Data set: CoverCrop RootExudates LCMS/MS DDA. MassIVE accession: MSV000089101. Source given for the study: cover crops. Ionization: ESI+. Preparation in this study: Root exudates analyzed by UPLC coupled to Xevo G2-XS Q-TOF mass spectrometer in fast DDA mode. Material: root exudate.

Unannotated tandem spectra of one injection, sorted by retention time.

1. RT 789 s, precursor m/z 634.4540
608.3885|100
303.2340|64
578.3011|64
457.3517|59
265.1146|58
117.0903|57
527.3369|57
99.0813|54
317.1249|53
599.2205|41
271.2371|39
539.7321|38
605.7288|33
105.0367|32

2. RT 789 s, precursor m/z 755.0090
101.0602|100
487.3170|47
131.1113|46
236.1542|40
207.1273|34
732.8011|33
727.8140|32
322.2054|26
693.3218|26
133.0586|24
429.2959|21
692.4529|19
309.2436|19
625.4518|19

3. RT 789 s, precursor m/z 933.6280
933.6217|100
379.1444|2
892.0047|2
439.1454|2
752.8108|2
617.5974|2
757.9048|2
903.8599|2
246.1734|1
552.0319|1
686.1695|1
452.8378|1
629.9611|1
863.2966|1

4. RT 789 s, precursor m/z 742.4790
699.4872|100
699.9709|79
721.8245|47
285.2840|45
700.4648|44
705.4503|44
700.4836|35
663.4688|34
699.4645|33
291.2277|31
589.2759|31
205.1432|30
700.0091|30
168.1086|24

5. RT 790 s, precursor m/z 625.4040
625.4210|100
625.7313|1
625.0929|1
625.6190|1

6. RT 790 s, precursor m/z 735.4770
735.4863|100
100.1136|7
117.0871|4
117.0927|3
630.2701|3
101.0575|2
133.0835|2
700.4767|2
175.1342|2
593.7764|2
269.0330|2
232.1285|2
691.5542|2
549.3787|2

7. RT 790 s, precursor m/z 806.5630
186.1237|100
669.7523|71
81.0354|67
215.1425|51
216.1533|42
655.3065|42
707.4442|39
792.4549|39
620.0389|37
228.8170|36
244.1630|36
583.8892|32
313.1075|31
603.1175|31

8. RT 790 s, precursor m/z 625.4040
568.3967|100
590.6328|66

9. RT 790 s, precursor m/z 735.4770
735.4861|100
100.1126|4
196.0901|4
301.1596|4
599.4036|3
713.9650|3
157.1221|2
721.6849|2
311.2113|2
512.8306|2
447.3693|2
698.5496|2
480.3814|2
511.3567|2

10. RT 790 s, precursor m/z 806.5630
806.5679|100
773.5201|34
776.0341|21
194.1204|16
773.0205|16
637.2134|16
165.1095|14
289.1650|11
772.5085|11
186.1255|10
653.9193|9
102.1400|8
180.0995|8
447.2985|8

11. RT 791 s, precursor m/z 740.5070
699.4675|100
206.1469|71
157.1287|48
699.4867|43
233.1773|27
148.1022|23
357.2309|23
142.1450|22
667.3098|21
533.4902|20
392.0827|20
700.0037|20
351.7540|19
59.0471|17

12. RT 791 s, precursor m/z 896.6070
896.6027|100
859.4525|2
846.0774|2
565.3971|2
682.6020|2
445.3013|1
211.1288|1
567.0151|1
812.4004|1
445.2849|1
879.5820|1
602.7455|1
801.3185|1
278.2024|1

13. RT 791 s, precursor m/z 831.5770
355.0676|100
355.0823|45
429.0919|34
221.0901|23
59.0483|16
207.0405|15
281.0567|15
577.1226|15
504.1097|14
221.0757|14
663.4179|13
117.0888|13
356.0612|12
505.3734|11

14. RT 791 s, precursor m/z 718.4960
157.1201|100
442.3224|98
444.3060|65
718.4951|63
577.5106|61
301.0724|57
584.4822|55
216.1718|51
117.0943|45
267.1305|36
598.5665|36
601.3988|36
604.3983|36
186.1250|34

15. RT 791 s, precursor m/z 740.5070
699.4670|100
740.4965|82
287.2156|79
698.4612|63
480.4586|62
551.5248|56
103.0671|38
144.0811|38
651.3461|38
101.1015|36
455.2844|35
372.2304|34
115.0762|32
487.3303|31

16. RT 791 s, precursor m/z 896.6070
896.5953|100
451.4134|5
874.0016|4
692.2926|3
752.8186|3
856.9785|3
474.3014|3
115.0754|2
581.6461|2
704.9023|2
838.9324|2
157.1218|2
232.1581|2
772.5285|2

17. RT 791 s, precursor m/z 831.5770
355.0721|100
503.1063|36
221.0896|35
117.0912|33
83.0896|31
355.0589|28
175.1395|25
281.0611|20
356.0668|19
341.0185|18
369.1112|17
281.0412|16
674.5097|16
613.2100|15

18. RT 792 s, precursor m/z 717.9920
429.2802|100
99.0802|90
320.2759|78
301.0702|75
577.5141|72
331.2466|71
591.5009|61
717.9849|57
266.1661|49
179.1134|48
215.1608|46
235.2061|46
273.2144|43
157.1221|40

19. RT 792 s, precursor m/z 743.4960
743.4990|100
133.0951|5
175.1204|5
59.0465|5
474.8189|4
465.3708|4
564.3904|4
697.4464|4
355.2119|4
574.1894|4
603.3729|3
722.4858|3
646.4897|3
699.3834|3

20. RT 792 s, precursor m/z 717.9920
157.1236|100
99.0777|44
527.3555|42
100.0903|31
177.1194|31
429.2737|28
115.0781|25
233.1808|24
117.0878|23
204.0493|22
717.9861|22
463.2963|21
565.4177|18
215.1448|17

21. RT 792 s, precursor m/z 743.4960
743.4934|100
443.2706|7
391.3330|5
313.1882|5
101.0657|5
443.2938|4
709.5335|3
606.0701|3
227.1336|3
375.3169|3
291.2069|3
500.3907|3
566.3618|3
573.3965|3

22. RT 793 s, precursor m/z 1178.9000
157.1224|100
215.1636|54
494.2766|47
157.1332|44
213.1460|23
831.5430|22
158.1377|20
99.0772|17
273.2234|17
563.4154|17
800.7511|16
637.3695|15
1161.7307|15
993.2075|14

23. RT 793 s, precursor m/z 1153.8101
1153.8024|100
1132.3041|2
604.3174|2
480.2366|2
917.5485|1
1133.5021|1
1108.4373|1
1130.6931|1
490.8721|1
629.6512|1
725.1671|1
759.3004|1
1095.4082|1

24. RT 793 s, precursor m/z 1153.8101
1153.7970|100
919.1259|7
933.6344|5
353.1979|5
1127.3131|4
920.1094|4
292.2301|3
560.3431|3
772.5237|3
964.5927|3
1136.6678|3
872.6715|3
301.0979|3
1006.4143|3

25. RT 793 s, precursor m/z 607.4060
271.1529|100
379.2827|90
186.1250|87
545.4859|77
566.3584|77
199.1049|74
263.1667|72
451.0651|72
566.4014|72
165.0977|69
234.1679|69
354.9765|69
504.3228|64
157.1224|62

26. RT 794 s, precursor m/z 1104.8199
1104.8239|100
227.1971|16
359.2688|6
1088.7776|5
727.3435|5
699.4651|4
764.0768|4
870.5778|4
889.5822|4
400.3311|4
695.2784|4
738.8007|4
271.2363|3
553.0611|3

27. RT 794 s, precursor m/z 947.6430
465.3387|100
657.1011|85
418.3607|82
247.1718|79
889.1771|79
665.4189|76
930.5799|68
357.0925|65
360.2079|62
256.1582|59
625.3594|59
814.4577|59
861.0707|59
919.1233|59

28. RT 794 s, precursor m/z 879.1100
104.0554|100
233.1683|92
222.1328|91
545.3302|68
708.1492|68
780.6284|66
397.2751|60
228.2092|56
215.1463|52
332.2079|50
392.2398|48
695.4114|48
462.4136|47
117.0933|45

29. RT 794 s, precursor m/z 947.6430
947.6320|100
716.4489|15
244.1694|12
752.0292|12
728.6315|7
615.3905|7
157.1227|6
773.0327|6
750.5103|6
117.0915|5
384.1830|5
598.4797|5
271.2773|5
109.0733|5

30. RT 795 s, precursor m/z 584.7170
330.2834|100
441.3187|91
371.2512|71
146.0763|52
186.1244|52
378.2523|50
371.2172|48
99.0868|46
169.1238|46
327.2618|45
331.1990|45
345.2528|45
444.3782|43
165.0924|41
